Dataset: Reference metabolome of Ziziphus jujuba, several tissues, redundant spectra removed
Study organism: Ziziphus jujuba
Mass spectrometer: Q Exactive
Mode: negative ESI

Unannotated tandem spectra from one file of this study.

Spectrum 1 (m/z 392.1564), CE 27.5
59.014(4.7%)
61.988(100.0%)

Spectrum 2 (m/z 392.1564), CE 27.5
61.988(100.0%)

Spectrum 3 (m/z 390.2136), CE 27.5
59.014(3.9%)
61.988(100.0%)

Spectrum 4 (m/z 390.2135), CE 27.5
59.014(2.9%)
61.988(100.0%)

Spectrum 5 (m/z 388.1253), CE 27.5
59.014(3.1%)
61.988(100.0%)

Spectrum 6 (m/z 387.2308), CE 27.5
59.014(45.8%)
59.556(14.1%)
61.988(100.0%)
175.624(16.7%)

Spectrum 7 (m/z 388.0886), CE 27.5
59.014(4.2%)
61.988(100.0%)

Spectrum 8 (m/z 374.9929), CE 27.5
59.014(66.7%)
132.982(2.6%)
157.000(3.0%)
174.993(26.9%)
201.026(3.4%)
217.003(100.0%)
218.007(4.4%)
314.989(2.0%)
374.993(8.8%)

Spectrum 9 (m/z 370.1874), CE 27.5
61.988(100.0%)

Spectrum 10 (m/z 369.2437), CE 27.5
59.014(0.6%)
137.097(1.7%)
369.244(100.0%)

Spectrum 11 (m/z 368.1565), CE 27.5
61.988(100.0%)

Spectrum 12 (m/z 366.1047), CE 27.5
61.988(100.0%)

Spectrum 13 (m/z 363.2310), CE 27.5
59.014(89.0%)
61.988(100.0%)
145.031(50.7%)
145.113(41.1%)
164.824(38.0%)

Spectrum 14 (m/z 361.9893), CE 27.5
59.014(9.4%)
61.988(100.0%)
204.000(4.5%)
217.003(2.6%)
218.007(3.0%)
219.978(56.3%)
220.998(3.8%)
361.984(2.1%)

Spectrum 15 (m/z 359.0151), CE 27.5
59.014(78.7%)
96.960(9.5%)
174.993(24.5%)
201.026(24.7%)
217.003(100.0%)
256.876(4.1%)
274.887(15.7%)
298.887(6.0%)
316.898(17.9%)
359.016(4.7%)

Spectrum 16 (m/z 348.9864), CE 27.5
61.988(100.0%)
206.975(69.4%)
207.976(5.4%)

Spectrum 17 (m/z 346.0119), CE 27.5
59.014(7.0%)
61.988(100.0%)
202.027(3.6%)
203.023(4.4%)
204.000(54.6%)
205.002(4.8%)

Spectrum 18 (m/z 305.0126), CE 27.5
59.014(2.6%)
68.996(72.2%)
74.025(3.4%)
112.986(100.0%)
116.035(2.1%)
125.025(4.4%)
261.087(2.2%)

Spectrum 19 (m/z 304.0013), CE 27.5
59.014(3.5%)
61.988(100.0%)
161.990(19.8%)
204.000(3.9%)
304.001(16.4%)

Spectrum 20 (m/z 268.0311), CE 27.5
59.014(2.6%)
61.988(100.0%)

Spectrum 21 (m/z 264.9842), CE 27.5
59.014(3.1%)
125.010(7.5%)
149.010(11.8%)
153.005(2.6%)
167.020(100.0%)
168.022(8.9%)
220.994(43.2%)
221.996(6.1%)
239.005(3.6%)
264.984(43.3%)

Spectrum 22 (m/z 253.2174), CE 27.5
59.014(100.0%)
69.668(37.3%)
78.135(4.0%)
86.603(4.5%)
92.729(5.1%)
98.206(8.1%)
131.608(5.0%)
192.459(4.2%)
193.073(11.0%)
253.217(62.4%)

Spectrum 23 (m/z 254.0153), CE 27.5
59.014(4.0%)
61.988(100.0%)

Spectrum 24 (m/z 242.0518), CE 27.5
61.988(100.0%)

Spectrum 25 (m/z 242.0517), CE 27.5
61.988(100.0%)

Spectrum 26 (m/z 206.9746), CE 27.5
59.014(6.8%)
61.988(100.0%)
147.045(3.1%)
165.056(2.4%)
206.975(10.0%)

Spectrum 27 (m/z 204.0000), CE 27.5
59.014(6.5%)
60.017(2.2%)
61.988(100.0%)

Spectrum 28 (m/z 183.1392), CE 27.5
67.019(0.9%)
68.996(1.1%)
69.035(0.8%)
98.025(1.0%)
111.009(1.1%)
112.986(1.7%)
137.024(0.9%)
165.019(1.5%)
168.007(1.2%)
183.139(100.0%)

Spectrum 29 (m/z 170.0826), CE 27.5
128.072(100.0%)
129.075(6.4%)
170.083(6.5%)

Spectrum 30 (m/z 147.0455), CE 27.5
97.127(7.5%)
101.040(7.7%)
119.050(14.8%)
147.046(100.0%)

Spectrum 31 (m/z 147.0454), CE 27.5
65.350(6.8%)
70.492(25.3%)
119.051(14.5%)
147.045(100.0%)

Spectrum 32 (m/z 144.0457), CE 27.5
59.014(1.0%)
71.014(1.4%)
71.042(0.6%)
83.050(1.5%)
85.030(0.7%)
87.009(0.7%)
101.061(1.6%)
116.051(0.7%)
142.051(0.8%)
144.046(100.0%)

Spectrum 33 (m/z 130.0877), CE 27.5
50.965(0.6%)
73.030(1.3%)
86.033(0.8%)
87.045(1.2%)
130.088(100.0%)

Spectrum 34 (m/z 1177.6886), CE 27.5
423.290(5.1%)
437.306(2.5%)
439.322(14.1%)
457.332(2.8%)
483.313(2.1%)
499.307(7.5%)
500.310(8.1%)
501.322(100.0%)
502.325(10.8%)

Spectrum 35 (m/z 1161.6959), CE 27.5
397.135(2.8%)
423.327(14.7%)
485.327(100.0%)
486.330(11.7%)

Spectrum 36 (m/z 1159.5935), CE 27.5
85.028(11.0%)
101.023(15.7%)
131.033(15.6%)
895.509(15.4%)
937.519(12.4%)
1039.551(100.0%)
1040.554(26.7%)
1057.562(38.7%)
1099.573(47.5%)
1100.576(14.8%)

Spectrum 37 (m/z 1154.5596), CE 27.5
101.022(2.9%)
113.022(1.7%)
161.042(1.9%)
221.062(2.8%)
471.350(1.9%)
1091.568(41.9%)
1092.573(13.7%)
1093.577(2.0%)
1094.578(8.0%)
1154.563(100.0%)

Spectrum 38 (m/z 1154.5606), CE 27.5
89.024(2.7%)
101.025(3.7%)
113.025(2.5%)
179.056(3.0%)
221.067(3.7%)
263.077(2.5%)
1091.569(56.8%)
1092.572(15.2%)
1094.579(5.5%)
1154.563(100.0%)

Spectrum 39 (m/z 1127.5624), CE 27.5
423.327(36.0%)
424.331(4.1%)
481.152(5.1%)
485.327(100.0%)
486.330(11.0%)
555.189(2.6%)
572.155(4.3%)
641.226(5.0%)
1127.562(97.5%)

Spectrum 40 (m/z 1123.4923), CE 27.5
78.959(54.0%)
96.970(3.9%)
152.996(62.4%)
171.007(15.7%)
227.033(3.5%)
245.043(73.4%)
253.217(35.0%)
481.257(100.0%)
482.261(8.5%)
1123.493(24.8%)

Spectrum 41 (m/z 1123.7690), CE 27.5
455.353(100.0%)
456.356(11.1%)

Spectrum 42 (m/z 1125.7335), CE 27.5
89.025(2.8%)
101.025(3.2%)
235.082(2.3%)
255.233(10.4%)
397.135(31.2%)
398.139(2.1%)
415.146(8.3%)
471.348(100.0%)
472.351(13.1%)
653.377(12.1%)

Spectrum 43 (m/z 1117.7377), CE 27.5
117.035(7.4%)
119.050(6.6%)
145.030(19.8%)
423.328(2.4%)
499.343(37.3%)
500.347(4.6%)
617.386(100.0%)
618.389(15.9%)

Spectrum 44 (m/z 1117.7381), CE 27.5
117.035(5.6%)
119.050(3.5%)
145.030(14.7%)
163.040(3.0%)
499.343(3.1%)
617.386(100.0%)
618.389(17.2%)

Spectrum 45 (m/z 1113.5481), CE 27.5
481.151(7.4%)
495.168(13.8%)
496.171(3.1%)
551.194(43.7%)
552.197(10.4%)
572.156(3.8%)
586.172(3.9%)
627.211(100.0%)
628.214(24.1%)
629.212(4.3%)

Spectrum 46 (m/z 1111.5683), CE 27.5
469.332(72.4%)
470.336(9.4%)
481.152(7.0%)
482.157(1.6%)
495.167(2.9%)
540.164(3.0%)
555.190(4.0%)
572.156(7.1%)
641.227(6.9%)
1111.568(100.0%)

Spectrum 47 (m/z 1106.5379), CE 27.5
101.021(11.3%)
131.031(9.7%)
912.507(14.0%)
913.509(29.1%)
914.513(44.3%)
1043.545(10.4%)
1045.552(27.7%)
1046.554(100.0%)
1047.556(8.9%)
1106.542(94.0%)

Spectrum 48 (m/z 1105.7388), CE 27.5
117.035(9.0%)
119.051(7.4%)
145.030(23.5%)
163.040(3.9%)
471.349(8.5%)
633.381(100.0%)
634.385(15.1%)

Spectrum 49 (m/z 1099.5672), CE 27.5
481.150(7.1%)
495.168(12.2%)
551.193(41.9%)
552.196(11.9%)
553.194(4.7%)
572.156(3.4%)
586.171(3.8%)
627.211(100.0%)
628.214(29.4%)
629.213(11.9%)

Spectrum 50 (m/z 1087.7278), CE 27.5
117.035(5.0%)
119.050(3.6%)
145.030(13.6%)
163.040(2.4%)
617.386(100.0%)
618.389(16.6%)

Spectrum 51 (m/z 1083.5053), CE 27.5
85.028(17.6%)
101.023(14.4%)
113.022(16.7%)
131.033(15.4%)
749.451(21.8%)
875.483(20.3%)
893.493(100.0%)
894.496(24.3%)
911.504(20.2%)
953.516(32.7%)

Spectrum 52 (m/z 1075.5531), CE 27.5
85.030(5.1%)
87.009(2.8%)
101.025(2.8%)
117.035(30.4%)
119.050(70.1%)
121.030(20.7%)
145.030(70.0%)
146.033(3.1%)
163.040(51.1%)
1075.552(100.0%)

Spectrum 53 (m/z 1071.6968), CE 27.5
117.035(4.9%)
119.050(3.5%)
145.030(11.3%)
163.041(2.4%)
409.311(8.8%)
453.301(44.4%)
454.303(5.2%)
617.386(100.0%)
618.390(15.5%)

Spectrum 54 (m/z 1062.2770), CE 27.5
151.004(7.3%)
178.999(4.0%)
204.067(7.2%)
243.030(5.9%)
255.030(16.6%)
271.025(35.4%)
300.028(70.6%)
301.035(28.9%)
609.148(100.0%)
610.151(13.7%)

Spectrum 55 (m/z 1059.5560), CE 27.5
85.030(5.3%)
87.009(3.0%)
101.025(2.8%)
117.035(29.3%)
119.050(80.3%)
120.054(2.6%)
145.030(69.3%)
146.033(2.7%)
163.040(56.4%)
1059.556(100.0%)

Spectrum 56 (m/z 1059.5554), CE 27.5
85.030(5.0%)
87.009(3.3%)
89.025(2.5%)
101.025(2.6%)
117.035(27.1%)
119.050(72.8%)
145.030(64.7%)
146.033(2.7%)
163.040(51.8%)
1059.556(100.0%)

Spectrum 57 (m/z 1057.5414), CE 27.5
85.030(4.2%)
101.025(2.9%)
117.035(26.3%)
119.050(86.0%)
120.054(3.1%)
145.030(61.6%)
146.034(2.8%)
163.040(71.1%)
164.044(2.8%)
1057.540(100.0%)

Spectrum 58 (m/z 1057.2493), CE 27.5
227.035(10.1%)
255.030(38.2%)
271.025(43.7%)
284.033(31.4%)
285.040(12.1%)
300.028(82.8%)
301.035(39.2%)
463.088(100.0%)
464.091(10.9%)
593.151(54.3%)

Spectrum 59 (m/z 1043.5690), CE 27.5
85.030(4.0%)
87.009(2.5%)
101.025(3.2%)
117.035(23.4%)
119.050(79.8%)
120.054(3.2%)
145.030(54.4%)
163.040(69.0%)
164.044(2.8%)
1043.562(100.0%)

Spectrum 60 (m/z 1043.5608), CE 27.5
85.030(3.5%)
101.025(2.5%)
117.035(26.6%)
119.050(85.6%)
120.054(3.0%)
145.030(58.1%)
146.033(2.5%)
163.040(67.7%)
164.044(2.8%)
1043.561(100.0%)

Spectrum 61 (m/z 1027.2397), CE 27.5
151.004(3.7%)
243.030(7.5%)
255.030(19.7%)
271.025(43.8%)
272.029(4.2%)
300.028(91.1%)
301.033(13.4%)
447.094(3.0%)
579.136(100.0%)
580.140(14.2%)

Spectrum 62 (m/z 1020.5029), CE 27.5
71.013(15.3%)
85.028(9.6%)
101.023(14.7%)
113.023(10.1%)
797.464(15.6%)
798.469(13.6%)
959.519(41.2%)
960.521(100.0%)
961.521(7.8%)
1020.506(47.1%)

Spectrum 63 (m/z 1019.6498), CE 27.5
471.312(8.8%)
473.327(20.5%)
474.330(2.9%)
501.322(28.8%)
502.326(4.5%)
517.317(100.0%)
518.320(14.0%)

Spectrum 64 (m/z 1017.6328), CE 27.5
443.317(14.4%)
485.327(10.4%)
486.332(2.2%)
487.306(85.0%)
488.310(11.2%)
529.317(100.0%)
530.320(15.6%)

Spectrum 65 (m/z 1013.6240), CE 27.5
409.312(3.2%)
427.322(2.3%)
453.300(2.7%)
455.317(15.2%)
456.321(2.3%)
471.311(2.1%)
499.306(100.0%)
500.310(14.5%)

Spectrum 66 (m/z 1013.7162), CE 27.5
499.343(74.2%)
500.346(9.7%)
513.355(100.0%)
514.360(13.3%)
